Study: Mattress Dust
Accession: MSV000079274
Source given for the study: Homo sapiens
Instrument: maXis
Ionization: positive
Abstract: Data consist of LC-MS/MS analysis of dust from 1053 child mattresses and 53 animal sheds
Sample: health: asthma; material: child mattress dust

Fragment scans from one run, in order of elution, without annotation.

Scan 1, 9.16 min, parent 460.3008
strong (>30%): 460.2994
medium (5-30%): 166.0906 133.0856

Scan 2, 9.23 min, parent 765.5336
strong (>30%): 765.5340
weak (<5%): 177.1103

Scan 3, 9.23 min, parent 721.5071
strong (>30%): 721.5060

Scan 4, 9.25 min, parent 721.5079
strong (>30%): 721.5070

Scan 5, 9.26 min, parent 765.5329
strong (>30%): 765.5320
weak (<5%): 515.2554

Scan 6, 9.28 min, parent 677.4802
strong (>30%): 677.4796

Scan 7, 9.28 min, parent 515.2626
strong (>30%): 515.2620
medium (5-30%): 142.9380 395.3121
weak (<5%): 396.3185 435.3078 411.3127

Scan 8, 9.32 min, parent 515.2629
strong (>30%): 515.2631
medium (5-30%): 142.9391 395.3150 435.3018
weak (<5%): 513.3600 435.3586 133.0865

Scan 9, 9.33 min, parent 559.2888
strong (>30%): 559.2895
medium (5-30%): 439.3387
weak (<5%): 479.3307 440.3404 142.9392 455.3287 557.4011 471.2418

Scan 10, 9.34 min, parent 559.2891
strong (>30%): 559.2881
medium (5-30%): 439.3383
weak (<5%): 479.3300 142.9391 440.3406 480.3344 455.3299 391.2769 195.0604 239.0873 133.0900

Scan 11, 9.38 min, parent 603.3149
strong (>30%): 603.3152
medium (5-30%): 483.3642
weak (<5%): 523.3586 484.3714 524.3602 600.3875 142.9389 195.0610 499.3601 600.8842

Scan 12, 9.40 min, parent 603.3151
strong (>30%): 603.3141
medium (5-30%): 483.3645
weak (<5%): 523.3549 484.3634 599.8893 142.9379 600.3896

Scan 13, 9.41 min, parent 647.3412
strong (>30%): 647.3403
medium (5-30%): 527.3923
weak (<5%): 528.3979 567.3757 265.1052

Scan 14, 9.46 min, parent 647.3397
strong (>30%): 647.3402
medium (5-30%): 527.3940
weak (<5%): 177.1098 645.4448

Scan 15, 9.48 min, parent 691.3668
strong (>30%): 691.3669
weak (<5%): 571.4155 572.4205 589.4210

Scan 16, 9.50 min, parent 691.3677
strong (>30%): 691.3669
weak (<5%): 571.4202 591.4374 133.0861

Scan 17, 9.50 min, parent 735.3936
strong (>30%): 735.3928
medium (5-30%): 379.2814
weak (<5%): 733.4449 380.2859 635.4562 377.3125 177.1109 616.4429 634.4592 732.4948 615.4439 633.4598

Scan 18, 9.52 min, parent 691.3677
strong (>30%): 691.3670
weak (<5%): 571.4183 572.4169 133.0884 688.4697

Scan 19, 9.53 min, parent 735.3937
strong (>30%): 735.3934
medium (5-30%): 379.2829 380.2848
weak (<5%): 635.4601 733.4619 615.4496

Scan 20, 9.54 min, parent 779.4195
strong (>30%): 779.4194
weak (<5%): 679.4887 369.2961 678.4823 184.0750 659.4713

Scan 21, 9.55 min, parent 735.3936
strong (>30%): 735.3934
medium (5-30%): 379.2826 634.4630 615.4385 380.2858
weak (<5%): 369.2921

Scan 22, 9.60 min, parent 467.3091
strong (>30%): 467.3090
medium (5-30%): 133.0861 177.1116

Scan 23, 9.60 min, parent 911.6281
strong (>30%): 911.6289

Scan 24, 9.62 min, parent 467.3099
strong (>30%): 467.3096 467.8095

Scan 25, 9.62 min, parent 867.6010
strong (>30%): 867.6019
weak (<5%): 133.0854

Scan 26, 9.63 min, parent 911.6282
strong (>30%): 911.6255

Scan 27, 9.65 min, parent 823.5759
strong (>30%): 823.5759
weak (<5%): 133.0853

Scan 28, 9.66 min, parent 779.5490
strong (>30%): 779.5479
weak (<5%): 184.0757 177.1117

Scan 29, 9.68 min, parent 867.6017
strong (>30%): 867.5997
weak (<5%): 133.0849

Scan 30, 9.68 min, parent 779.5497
strong (>30%): 779.5494
weak (<5%): 177.1142
